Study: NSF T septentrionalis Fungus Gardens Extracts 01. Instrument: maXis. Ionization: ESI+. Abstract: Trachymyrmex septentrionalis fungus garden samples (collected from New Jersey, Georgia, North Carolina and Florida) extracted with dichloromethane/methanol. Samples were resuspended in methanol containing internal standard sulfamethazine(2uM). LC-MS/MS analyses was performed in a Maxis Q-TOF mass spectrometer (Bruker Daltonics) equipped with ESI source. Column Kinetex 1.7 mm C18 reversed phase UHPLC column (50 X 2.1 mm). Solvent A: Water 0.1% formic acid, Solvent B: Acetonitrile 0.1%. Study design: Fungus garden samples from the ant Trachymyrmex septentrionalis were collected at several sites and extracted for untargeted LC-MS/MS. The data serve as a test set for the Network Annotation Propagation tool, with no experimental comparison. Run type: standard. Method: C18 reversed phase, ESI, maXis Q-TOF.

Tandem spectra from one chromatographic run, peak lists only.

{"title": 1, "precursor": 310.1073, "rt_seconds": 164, "peakList": [[238.0863, 9999], [310.1059, 5908], [282.0752, 4250], [239.0923, 2793], [182.0602, 1831], [210.0566, 1225], [240.0873, 750], [283.0797, 544], [210.0893, 512], [238.1212, 500], [211.0562, 487], [204.0396, 475], [207.1034, 425], [234.9253, 413], [237.1113, 375], [278.0325, 356], [282.1467, 356], [276.0506, 300], [224.0607, 294], [240.9212, 262]]}

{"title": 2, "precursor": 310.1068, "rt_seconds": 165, "peakList": [[238.0857, 9999], [282.0769, 4543], [310.1061, 4538], [239.0897, 1981], [210.0888, 1487], [210.0573, 1476], [182.0597, 701], [283.0808, 484], [240.0876, 417], [236.0677, 410], [211.0571, 358], [284.0891, 327], [238.0291, 289], [183.1449, 268], [235.0645, 268], [229.9567, 229], [165.0109, 222], [258.8608, 214]]}

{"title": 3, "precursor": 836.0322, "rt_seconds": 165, "peakList": [[807.9989, 9999], [836.0321, 6215], [809.0027, 3056], [416.0280, 2062], [647.8707, 1335], [547.9999, 1276], [478.4611, 1246], [810.0023, 1232], [557.8243, 1202], [676.8331, 1172], [468.9100, 1068], [740.7025, 1039], [645.9348, 964], [351.2175, 920], [651.0322, 875], [507.9451, 861], [550.6890, 861], [544.9622, 846], [701.0992, 846], [610.7914, 831], [825.8245, 831], [833.3635, 831], [666.9593, 816], [586.8061, 801], [733.9206, 801], [672.8851, 771], [625.8411, 727], [563.1104, 712], [661.1858, 698], [662.7670, 698], [814.8785, 668], [348.7628, 564], [532.8500, 519], [628.8530, 504], [565.2429, 489], [630.0313, 489]]}

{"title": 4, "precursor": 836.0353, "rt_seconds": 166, "peakList": [[836.0410, 9999], [808.0044, 9745], [808.9917, 1622], [568.9660, 1324], [354.9115, 1250], [499.9862, 1205], [606.8500, 1116], [570.9878, 1056], [622.5990, 1027], [531.1042, 1012], [493.8848, 878], [471.0866, 863], [534.8338, 833], [801.0732, 833], [616.8246, 818], [544.8612, 759], [359.0331, 744], [210.9919, 699], [676.9597, 595], [454.8593, 580], [436.0011, 565], [763.9071, 476], [566.7039, 387]]}

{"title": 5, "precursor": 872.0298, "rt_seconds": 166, "peakList": [[829.9802, 9999], [614.9035, 2141], [644.8259, 2043], [724.0750, 1748], [692.8878, 1689], [843.9578, 1650], [555.9101, 1631], [526.8892, 1611], [571.0240, 1493], [640.9000, 1493], [814.9884, 1454], [502.8093, 1277], [664.8149, 1277], [505.8152, 1257], [600.8568, 1238], [701.8619, 1139], [831.0052, 1139], [604.7972, 1120], [597.0112, 1080], [340.9933, 1022], [694.8671, 1022], [753.7575, 962], [528.9544, 923], [621.3472, 904], [831.1218, 864], [565.6168, 845], [720.9650, 845], [743.0517, 845], [750.7912, 786], [693.6539, 707], [796.9918, 668], [695.0499, 609]]}

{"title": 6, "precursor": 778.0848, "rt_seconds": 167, "peakList": [[693.9935, 9999], [694.9855, 2192], [533.2028, 1061], [400.9530, 1012], [741.4086, 853], [262.0394, 823], [487.2235, 804], [694.1280, 714], [521.9556, 704], [471.9363, 674], [734.0002, 665], [442.9261, 655], [647.7697, 645], [752.8013, 645], [418.7479, 635], [657.9490, 635], [694.2778, 635], [536.9216, 615], [733.9409, 585], [672.7667, 575], [596.8374, 546], [603.9860, 546], [724.8677, 536], [579.7180, 516], [612.0233, 506], [473.0174, 456], [430.7041, 436], [498.7760, 417], [561.9691, 417], [629.5798, 417], [290.0645, 397], [724.8260, 367], [695.9999, 347], [757.2322, 327], [695.4522, 307], [477.0001, 298]]}

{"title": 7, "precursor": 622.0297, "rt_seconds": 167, "peakList": [[622.0291, 9999], [540.0087, 1251], [501.9383, 767], [503.9602, 740], [475.9897, 696], [380.7741, 652], [458.0021, 652], [477.9722, 652], [417.9836, 617], [379.4350, 608], [416.9749, 608], [541.0308, 608], [310.8376, 599], [358.8804, 599], [589.9323, 599], [369.2073, 573], [473.9627, 564], [540.9787, 564], [476.9825, 555], [410.8629, 502], [455.9945, 502], [393.9509, 476], [352.9894, 449], [558.0242, 449], [506.2154, 396], [443.1559, 361], [384.9449, 317]]}

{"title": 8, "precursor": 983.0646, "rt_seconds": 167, "peakList": [[922.0151, 9999], [923.0113, 3176], [410.9230, 1293], [696.9421, 1280], [566.9116, 991], [856.7738, 918], [641.0630, 881], [913.8383, 857], [943.9954, 821], [746.7855, 761], [777.6360, 761], [694.9689, 724], [564.9267, 701], [601.7277, 688], [925.5809, 676], [591.8353, 664], [829.9415, 664], [836.7662, 664], [828.4044, 640], [642.8253, 616], [757.8065, 580], [850.7645, 580], [493.8576, 555], [672.0943, 555], [728.8779, 447], [922.8587, 386]]}

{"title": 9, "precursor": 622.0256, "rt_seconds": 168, "peakList": [[622.0261, 9999], [342.9341, 1324], [328.8321, 1225], [167.9984, 1196], [477.9915, 1068], [217.0471, 1040], [489.7654, 1040], [345.9968, 1025], [402.4290, 1025], [474.8629, 1025], [431.9936, 983], [502.1949, 983], [540.0164, 983], [415.9817, 969], [399.1054, 954], [357.9377, 940], [333.9540, 926], [261.0953, 912], [476.0304, 912], [320.2021, 854], [392.8656, 769], [496.9039, 755], [393.9702, 741], [506.8626, 726], [475.9894, 698], [559.0190, 641], [578.1953, 627], [441.8549, 555], [217.0031, 470]]}

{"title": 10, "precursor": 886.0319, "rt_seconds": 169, "peakList": [[843.9787, 9999], [844.9845, 2256], [341.9195, 1409], [364.9570, 1337], [642.9367, 1324], [412.7817, 847], [610.8564, 835], [574.9877, 799], [636.9851, 799], [480.8125, 776], [293.0036, 763], [430.7953, 763], [738.1309, 763], [662.8992, 752], [650.7390, 740], [518.7745, 704], [766.8040, 680], [660.7733, 656], [845.9692, 656], [448.9218, 632], [704.5223, 620], [476.8735, 608], [683.9153, 608], [868.3612, 608], [860.8978, 597], [368.9003, 561], [454.9004, 561], [844.0568, 561], [321.9060, 513], [420.3482, 501], [656.6672, 501], [541.8798, 477], [561.1058, 442], [588.0067, 430], [721.1458, 418], [770.7717, 418]]}

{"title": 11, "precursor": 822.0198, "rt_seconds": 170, "peakList": [[822.0201, 9999], [242.1135, 1849], [266.0819, 1262], [582.7994, 1250], [589.4459, 1224], [581.8168, 1008], [469.9380, 982], [607.8736, 982], [392.8659, 956], [385.9796, 854], [639.7234, 829], [457.0315, 816], [812.4731, 804], [551.7838, 791], [448.8845, 765], [609.8710, 765], [564.1560, 740], [548.7986, 727], [336.7659, 714], [484.7046, 676], [421.9171, 663], [718.5637, 663], [693.9127, 638], [607.8155, 587], [581.9491, 536], [641.8581, 497], [772.8061, 472], [742.8843, 459], [796.6743, 434], [767.0984, 408], [673.0016, 357], [689.1008, 344], [537.1905, 332]]}

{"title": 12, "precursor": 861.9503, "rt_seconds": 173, "peakList": [[435.9762, 9999], [544.8043, 9802], [614.0699, 9802], [482.7292, 9408], [712.0004, 9203], [597.9045, 8415], [687.0500, 7225], [811.1631, 7225], [668.8345, 7127], [776.7375, 7028], [731.9150, 6930], [675.4752, 6831], [565.0398, 6434], [597.0137, 6434], [646.7833, 6434], [355.9654, 6040], [463.9893, 5346], [608.9423, 5051], [564.8945, 4948], [808.3221, 4850], [686.9084, 4653], [540.9560, 4357], [683.7462, 4156], [638.9378, 3762], [767.9615, 3563], [434.9987, 2971], [496.4953, 2772], [434.9459, 2575]]}

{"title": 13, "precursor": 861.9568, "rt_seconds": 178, "peakList": [[861.9487, 9999], [444.9717, 2202], [582.9629, 2043], [618.9902, 1825], [468.9272, 1766], [698.1860, 1726], [580.8284, 1507], [590.9892, 1449], [843.0296, 1428], [650.8447, 1409], [668.0354, 1409], [407.0561, 1290], [592.8181, 1290], [633.8831, 1230], [677.9218, 1230], [723.7883, 1190], [328.0303, 1111], [562.7870, 1012], [454.8954, 972], [618.9018, 952], [520.9427, 912], [605.8115, 893], [767.8918, 893], [859.6271, 893], [485.1750, 695], [697.1389, 655]]}

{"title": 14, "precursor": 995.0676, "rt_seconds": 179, "peakList": [[922.0133, 9999], [923.0126, 3596], [670.9776, 980], [433.4716, 933], [737.7953, 933], [749.6267, 841], [684.9874, 832], [855.7738, 739], [757.4907, 721], [547.5266, 674], [681.8527, 674], [604.0170, 665], [760.7624, 665], [559.9319, 619], [321.9295, 601], [670.4047, 601], [823.9416, 582], [691.7935, 573], [713.9445, 573], [698.7769, 564], [724.9131, 564], [688.8360, 554], [530.9228, 545], [843.1404, 545], [704.3423, 499], [759.0195, 462], [776.8722, 444], [856.9880, 444], [446.7564, 434], [442.8804, 416], [527.0109, 416], [921.1116, 416], [744.0772, 407], [932.3447, 397], [739.8757, 379], [841.1467, 379]]}

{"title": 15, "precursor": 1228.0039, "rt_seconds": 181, "peakList": [[307.0015, 9999], [308.9988, 5214], [943.9904, 5156], [327.0161, 2622], [310.0021, 1805], [787.4443, 1676], [894.0107, 1633], [930.9365, 1533], [1042.8271, 1461], [1023.0081, 1332], [287.1391, 1246], [310.9981, 1246], [1012.4136, 1232], [879.8763, 1218], [759.2914, 1203], [1117.9604, 1146], [631.9676, 1131], [906.9323, 1117], [772.8733, 1103], [619.9156, 1074], [634.9942, 1074], [786.8566, 1074], [308.0032, 1017], [708.4547, 1003], [871.9020, 1003], [889.4352, 974], [737.9451, 960], [873.9039, 960], [328.9811, 917], [945.0114, 903], [330.9769, 888], [630.9932, 874], [646.9934, 874], [1147.2466, 874], [1011.6766, 859], [648.9669, 831]]}

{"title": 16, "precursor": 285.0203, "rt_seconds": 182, "peakList": [[219.0426, 9999], [184.0720, 7836], [221.0388, 2961], [258.9794, 1590], [285.0182, 1561], [193.9577, 1532], [202.0140, 1399], [228.9633, 1399], [232.0442, 1326], [264.9212, 1208], [220.0502, 1060], [195.1597, 1016], [267.0156, 957], [184.0472, 398]]}

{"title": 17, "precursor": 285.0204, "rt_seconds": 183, "peakList": [[219.0439, 9999], [184.0730, 9164], [191.9649, 2680], [221.0529, 2536], [285.0168, 2221], [185.0822, 1163], [267.0129, 1059], [216.0455, 1045], [193.9593, 941], [283.2968, 941], [220.0409, 928], [187.0895, 915], [232.0396, 732], [268.9934, 588], [220.9423, 431]]}

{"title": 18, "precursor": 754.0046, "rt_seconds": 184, "peakList": [[711.9609, 9999], [713.9618, 4228], [712.9663, 2707], [646.9721, 947], [359.0033, 837], [714.9461, 837], [473.0548, 704], [611.9717, 649], [474.9760, 613], [451.9577, 601], [466.0047, 589], [364.9840, 576], [675.9635, 576], [638.9969, 570], [648.9633, 540], [307.0074, 528], [287.9174, 522], [609.9724, 510], [471.9586, 485], [597.9380, 485], [625.0120, 473], [565.6163, 455], [682.8107, 449], [378.9911, 431], [497.9642, 431], [465.0481, 413], [469.9646, 413], [475.0550, 406], [606.9806, 406], [366.9403, 400], [599.9608, 394], [376.9926, 388], [399.9364, 388], [579.9436, 388], [714.8964, 388], [228.9086, 376]]}

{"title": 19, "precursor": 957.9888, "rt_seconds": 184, "peakList": [[957.9999, 9999], [328.9902, 2035], [634.9739, 1225], [307.0029, 1045], [549.4202, 998], [621.8781, 887], [635.8824, 825], [731.8611, 801], [628.9717, 754], [517.4608, 699], [458.4872, 684], [480.4805, 676], [644.9734, 644], [613.0247, 637], [646.9785, 637], [661.4609, 637], [308.0084, 629], [374.9104, 629], [680.9066, 613], [808.8814, 605], [698.9318, 597], [815.4011, 597], [845.9642, 597], [319.9460, 565], [792.9532, 550], [603.9764, 542], [691.0027, 526], [728.8409, 526], [903.2030, 526], [481.0272, 518], [636.9721, 511], [818.4396, 511], [931.9645, 503], [645.1965, 495], [727.8206, 487], [778.8976, 487]]}

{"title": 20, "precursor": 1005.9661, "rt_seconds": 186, "peakList": [[1005.9625, 9999], [944.0023, 3466], [307.0039, 2590], [922.0193, 2438], [794.7737, 2209], [788.9217, 2171], [630.9505, 2076], [524.9940, 1543], [895.0128, 1485], [808.0107, 1466], [453.1396, 1448], [596.8433, 1448], [274.9259, 1428], [857.8501, 1428], [413.1610, 1410], [490.9238, 1410], [949.5096, 1352], [679.8941, 1315], [785.9763, 1295], [770.9104, 1276], [775.9127, 1257], [331.0734, 1238], [682.9016, 1219], [546.7424, 1200], [644.8628, 1200], [666.9476, 1200], [923.0095, 1200], [509.5903, 1181], [310.9915, 1142], [622.9349, 1142], [716.9115, 1124], [567.8895, 1067], [647.9740, 1067], [744.8392, 1047], [810.9700, 1028], [370.9612, 991]]}

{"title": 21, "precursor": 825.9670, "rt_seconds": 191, "peakList": [[825.9682, 9999], [822.0208, 532], [694.9380, 290], [822.0743, 271], [693.9387, 229], [764.0869, 227], [581.9276, 185], [476.0667, 179], [666.9432, 177], [525.9832, 164], [625.7328, 164], [429.8987, 146], [508.9131, 146], [632.7893, 146], [644.8669, 140], [655.2006, 140], [622.7511, 133], [190.0399, 131], [726.1492, 129], [368.8447, 126], [399.9430, 126], [669.1715, 126], [711.9930, 126], [823.0128, 126], [684.8815, 122], [551.7798, 120], [534.4263, 118], [632.9495, 116], [586.7568, 113], [450.6601, 109], [748.8423, 105], [640.8479, 100], [600.8004, 98], [584.9312, 94], [776.3371, 92], [626.8448, 89]]}

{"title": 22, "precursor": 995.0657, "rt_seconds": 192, "peakList": [[922.0073, 9999], [923.0071, 3108], [922.0905, 1203], [450.0008, 723], [692.7800, 635], [923.0748, 622], [533.5114, 547], [675.8290, 520], [775.9614, 493], [644.1871, 473], [593.8364, 466], [696.8861, 460], [531.5017, 439], [951.1578, 439], [583.7765, 432], [770.8544, 432], [879.4471, 432], [656.0081, 419], [915.0352, 392], [490.4862, 385], [577.0552, 385], [218.1787, 372], [563.8531, 372], [860.9446, 372], [354.8265, 365], [416.9422, 358], [489.4839, 358], [847.8675, 351], [775.1523, 345], [651.3497, 331], [718.9478, 331], [927.7085, 331], [828.9717, 324], [821.7402, 297], [901.0749, 277], [870.0027, 257]]}

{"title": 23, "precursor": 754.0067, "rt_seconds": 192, "peakList": [[711.9592, 9999], [713.9501, 2917], [579.9305, 1031], [712.9607, 984], [714.9858, 394], [404.9596, 287], [655.0634, 238], [712.2215, 232], [381.0008, 204], [386.0481, 204], [469.9137, 201]]}

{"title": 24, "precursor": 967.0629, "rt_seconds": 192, "peakList": [[922.0108, 9999], [864.9316, 2134], [824.8614, 2114], [702.6671, 1680], [586.5009, 1640], [885.0765, 1640], [435.9586, 1600], [202.8918, 1581], [789.9686, 1581], [696.7484, 1383], [949.9457, 1344], [773.7663, 1305], [756.7928, 1245], [697.0421, 1205], [925.0193, 1186], [596.9410, 1166], [654.6783, 1127], [538.9355, 1106], [474.9003, 1047], [605.9034, 1028], [654.9116, 988], [641.6719, 909], [716.9129, 909], [746.8571, 909], [781.8702, 909], [584.8417, 830], [803.8823, 830], [882.9706, 790], [619.8723, 771], [497.9254, 751], [923.0606, 751], [779.7906, 632], [922.9759, 573]]}

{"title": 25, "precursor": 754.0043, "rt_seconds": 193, "peakList": [[711.9572, 9999], [713.9567, 4899], [712.9579, 2303], [714.9645, 1205], [579.9343, 485], [274.9274, 469], [521.5880, 456], [344.9289, 387], [566.9592, 374], [713.0417, 366], [675.9900, 358], [580.9609, 325], [489.9192, 312], [427.0808, 309], [307.0136, 304], [426.9686, 304], [591.1812, 284], [258.9105, 280], [710.0258, 271], [378.8260, 267], [597.9387, 267], [561.9279, 259], [571.1786, 255], [447.9216, 251], [478.9407, 251], [614.8566, 243], [386.8586, 230], [586.0192, 230], [478.7875, 206], [523.2357, 202]]}

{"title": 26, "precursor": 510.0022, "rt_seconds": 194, "peakList": [[424.4738, 9999], [433.4843, 6562], [442.4857, 5380], [507.5056, 4270], [498.4765, 3681], [386.4748, 3471], [253.0187, 3437], [339.9041, 3437], [214.0381, 3332], [395.4817, 3264], [429.9146, 3020], [170.9717, 2812], [480.4814, 2812], [248.9553, 2639], [376.9651, 2534], [433.9868, 2534], [400.0704, 2430], [272.9971, 2396], [380.8394, 2221], [275.0841, 2084], [383.9167, 2048], [395.9789, 2048], [216.8887, 1909], [346.8815, 1875], [433.9355, 1528], [493.1314, 1423]]}

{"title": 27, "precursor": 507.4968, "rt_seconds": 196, "peakList": [[433.4832, 9999], [395.9766, 9291], [454.9478, 7660], [425.5067, 5761], [273.1342, 5707], [386.4167, 4946], [505.3423, 4890], [242.0233, 4836], [315.0955, 4565], [262.9654, 4348], [451.4811, 4348], [498.4904, 4348], [271.0917, 4184], [432.4846, 4184], [420.9271, 4021], [264.9169, 3967], [424.4723, 3967], [367.9702, 3913], [450.8519, 3803], [395.4820, 3750], [335.9080, 3696], [359.0412, 3640], [384.9916, 3532], [321.0071, 3152], [424.9041, 3152], [322.9611, 2881], [387.6729, 2663], [389.0148, 2663], [474.9400, 2663], [433.9431, 2610], [301.9346, 2553], [329.0035, 2553]]}

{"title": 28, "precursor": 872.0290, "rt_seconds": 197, "peakList": [[829.9854, 9999], [650.9714, 1774], [830.9755, 1754], [564.9672, 1736], [616.9229, 1736], [461.0810, 1717], [819.0377, 1680], [509.0185, 1642], [514.7422, 1546], [576.4133, 1546], [605.9568, 1452], [754.9034, 1434], [449.6609, 1415], [513.0843, 1339], [613.2907, 1339], [448.8063, 1321], [301.1348, 1302], [624.7557, 1283], [589.9097, 1265], [616.8617, 1245], [658.7076, 1226], [328.9571, 1207], [592.7693, 1207], [517.8420, 1189], [676.9941, 1189], [531.8759, 1094], [423.9823, 1075], [223.0611, 1037], [374.9215, 1019], [440.8649, 981], [501.9169, 981], [551.8009, 981], [432.9125, 962], [524.0564, 944], [547.9021, 925], [594.2744, 925]]}

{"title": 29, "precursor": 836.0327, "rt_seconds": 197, "peakList": [[808.0055, 9999], [836.0303, 7480], [423.9053, 1271], [809.0186, 1127], [635.6709, 995], [318.8876, 971], [558.0054, 947], [626.7684, 911], [808.9826, 911], [564.8973, 887], [568.8745, 875], [337.9666, 851], [809.9943, 839], [635.0503, 828], [620.8432, 779], [459.0922, 767], [514.8253, 767], [390.8020, 743], [477.7385, 731], [523.9410, 695], [697.0428, 695], [543.9538, 684], [645.8014, 684], [562.0021, 671], [358.6832, 659], [563.9667, 539], [564.8257, 528], [465.1437, 515], [621.9241, 480], [570.9085, 408], [721.8857, 372]]}

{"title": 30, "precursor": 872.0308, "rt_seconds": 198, "peakList": [[829.9824, 9999], [568.8268, 1863], [458.3663, 1787], [656.8488, 1654], [590.4796, 1634], [766.9756, 1634], [625.4946, 1616], [764.8565, 1501], [534.0590, 1445], [684.8986, 1368], [402.8201, 1330], [630.6901, 1312], [676.9008, 1293], [818.7120, 1293], [679.7050, 1273], [573.6827, 1236], [633.0040, 1216], [607.8165, 1141], [770.7059, 1141], [843.9724, 1141], [684.6479, 1103], [641.2260, 1064], [705.1718, 1045], [831.9811, 1045], [717.1756, 1027], [674.8045, 1008], [576.6308, 970], [826.9761, 970], [658.9529, 931], [757.0072, 893], [814.7521, 893], [831.0093, 856], [632.9681, 817], [512.7510, 798], [538.8326, 779], [628.0143, 760]]}

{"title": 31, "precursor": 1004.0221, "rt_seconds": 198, "peakList": [[943.9855, 9999], [944.9864, 4721], [427.9338, 2165], [456.8852, 2103], [746.6156, 2082], [922.0149, 1897], [768.7135, 1835], [992.9601, 1774], [773.9364, 1670], [735.8178, 1608], [592.6807, 1526], [637.0198, 1526], [748.9219, 1526], [628.8444, 1484], [844.9552, 1299], [865.8462, 1237], [912.6533, 1175], [686.7610, 1113], [776.9026, 1092], [410.9334, 1072], [650.8438, 1072], [622.6451, 1031], [712.7295, 1031], [681.0189, 1010], [853.6226, 990], [834.8105, 948], [680.6696, 907], [900.8174, 907], [825.5662, 845], [845.9352, 825], [674.9709, 763], [486.6652, 742], [635.8670, 701], [660.8929, 701], [939.5045, 680], [733.8893, 619]]}

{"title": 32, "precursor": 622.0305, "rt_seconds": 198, "peakList": [[622.0221, 9999], [364.7991, 1452], [433.0009, 1374], [381.9326, 1273], [256.8619, 1139], [305.9773, 1117], [539.9866, 871], [215.0191, 849], [343.1076, 838], [426.9553, 782], [289.9415, 749], [391.9619, 749], [518.8578, 737], [467.0429, 648], [542.0111, 615], [329.8932, 536], [349.9193, 469], [436.8837, 469], [462.1308, 391]]}

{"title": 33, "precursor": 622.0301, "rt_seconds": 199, "peakList": [[622.0265, 9999], [540.0125, 1925], [415.9944, 1794], [315.2031, 1678], [370.7958, 1404], [280.9651, 1216], [477.9819, 1172], [311.9390, 1114], [425.1756, 897], [353.0134, 810], [357.8560, 810], [455.9915, 738], [491.9135, 695], [468.8178, 608], [492.8243, 608], [455.0349, 579], [469.1440, 492]]}

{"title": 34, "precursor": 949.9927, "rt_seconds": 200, "peakList": [[922.0071, 9999], [550.7664, 3271], [940.9877, 2944], [902.0050, 2739], [651.3224, 2678], [733.9363, 1942], [741.4454, 1881], [507.5002, 1860], [904.0126, 1820], [923.1848, 1820], [335.1913, 1778], [734.7945, 1697], [849.6402, 1677], [742.0068, 1493], [902.0576, 1432], [560.8354, 1369], [586.9704, 1369], [656.0355, 1369], [941.4716, 1369], [949.9883, 1369], [489.4862, 1350], [947.0579, 1350], [851.3203, 1329], [728.6552, 1308], [578.8453, 1227], [911.8967, 1207], [946.0187, 1166], [831.1212, 1145], [709.7341, 1084], [855.6561, 1063], [946.9897, 1063], [531.8218, 1043], [863.7749, 1043], [760.9255, 1022], [922.9946, 1002], [630.8590, 940]]}

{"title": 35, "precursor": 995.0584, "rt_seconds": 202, "peakList": [[922.0111, 9999], [923.0140, 4719], [832.2471, 1155], [671.3952, 998], [414.9578, 964], [955.9605, 931], [902.0001, 886], [746.8665, 852], [700.5685, 841], [924.0164, 807], [521.9843, 785], [766.5693, 773], [804.7499, 684], [773.7916, 673], [486.8898, 662], [591.0251, 650], [591.8005, 650], [696.9846, 650], [736.8096, 650], [943.9758, 639], [687.0099, 594], [810.8662, 583], [403.9894, 572], [481.4474, 561], [621.8971, 561], [632.8350, 516], [852.9583, 516], [908.9454, 493], [925.0115, 415], [404.3572, 392], [805.0557, 392], [405.3136, 370], [889.0338, 336], [616.5814, 325], [181.0670, 303], [923.1404, 303]]}

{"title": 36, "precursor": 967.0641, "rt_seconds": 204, "peakList": [[922.0090, 9999], [830.9234, 1712], [548.9631, 1523], [507.5050, 1455], [753.0629, 1387], [581.0325, 1352], [438.8338, 1250], [721.1997, 1233], [354.3719, 1216], [779.9261, 1199], [825.1193, 1182], [949.4980, 1182], [618.4384, 1078], [654.9001, 1061], [660.8685, 1061], [538.7550, 1044], [760.8318, 1027], [734.8199, 1010], [784.8083, 993], [865.6949, 976], [506.1279, 925], [791.0430, 856], [800.2744, 856], [604.9417, 839], [642.4871, 839], [855.7875, 839], [724.7885, 822], [924.1341, 822], [789.9937, 805], [807.9696, 805], [871.9901, 805], [829.0981, 788], [705.8185, 770], [629.8310, 685], [558.6660, 668], [752.7602, 651]]}

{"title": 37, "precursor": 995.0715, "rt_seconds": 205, "peakList": [[922.0111, 9999], [923.0067, 3108], [534.6526, 952], [326.2318, 910], [409.5048, 889], [425.2257, 889], [690.9827, 837], [915.9960, 826], [922.1330, 795], [642.7477, 784], [482.0977, 763], [608.0580, 753], [766.8864, 732], [862.6922, 732], [486.7479, 722], [784.0446, 722], [658.9966, 701], [762.8665, 669], [522.8265, 659], [811.0175, 659], [855.9796, 659], [956.9948, 659], [634.8502, 649], [718.8446, 649], [419.0247, 627], [586.6874, 627], [686.6473, 617], [710.6600, 617], [599.0149, 607], [678.9381, 607], [313.0890, 586], [768.8422, 586], [378.9037, 565], [678.7775, 565], [750.9789, 565], [688.7771, 533]]}

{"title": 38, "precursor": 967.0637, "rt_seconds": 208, "peakList": [[922.0133, 9999], [696.0327, 2179], [519.5048, 2054], [511.0053, 2033], [482.9295, 1660], [544.8472, 1639], [452.6587, 1598], [592.8115, 1598], [724.8439, 1598], [607.8675, 1411], [800.7130, 1411], [693.8717, 1390], [795.7503, 1369], [923.0079, 1369], [923.0898, 1349], [696.6532, 1307], [415.4981, 1286], [908.9398, 1286], [584.9505, 1266], [757.8140, 1266], [710.5449, 1203], [738.7325, 1183], [556.9101, 1141], [761.9311, 1120], [837.9966, 1120], [812.7564, 1100], [632.9046, 1079], [696.7254, 1058], [634.8022, 1017], [646.7921, 1017], [843.0143, 1017], [818.7161, 954], [522.8344, 934], [578.7187, 913], [922.1422, 913], [481.4037, 851]]}

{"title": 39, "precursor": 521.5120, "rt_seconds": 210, "peakList": [[386.4763, 9999], [340.9273, 6728], [387.9792, 6122], [480.9920, 5698], [279.9095, 5517], [482.8698, 5454], [247.0049, 5331], [424.4919, 5331], [458.8650, 5273], [384.9232, 5209], [312.6846, 4909], [480.4785, 4606], [271.9447, 4423], [175.0389, 4243], [421.1492, 4243], [480.0491, 4182], [404.4814, 4121], [417.9196, 4060], [326.9432, 3940], [328.9524, 3940], [509.9189, 3818], [447.9166, 3696], [451.9889, 3635], [337.1014, 3515], [215.9231, 3454], [391.8384, 3152], [398.7187, 3091], [226.8179, 2968], [453.9419, 2727], [433.9453, 2546], [400.8727, 2242], [328.9145, 2121], [430.0776, 1878], [485.1679, 1817], [287.0620, 1576], [393.3242, 1576]]}

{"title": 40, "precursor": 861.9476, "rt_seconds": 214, "peakList": [[861.9445, 9999], [673.0453, 2033], [734.8507, 1940], [630.9240, 1921], [677.5789, 1846], [572.0503, 1789], [251.1352, 1620], [216.9753, 1562], [652.7728, 1562], [823.0945, 1506], [763.1282, 1488], [568.9998, 1468], [295.3195, 1431], [604.9139, 1374], [808.2925, 1318], [303.0566, 1299], [650.1934, 1299], [436.6827, 1186], [746.8132, 1167], [505.1927, 1130], [576.7604, 1130], [597.7564, 1074], [549.1342, 1055], [651.7607, 1036], [372.2263, 998], [546.9974, 979], [767.9763, 942], [735.0618, 923], [638.8185, 904], [735.3749, 904], [535.1302, 885], [589.0626, 866], [594.9672, 866], [632.8380, 866], [611.0244, 847], [632.7754, 753]]}
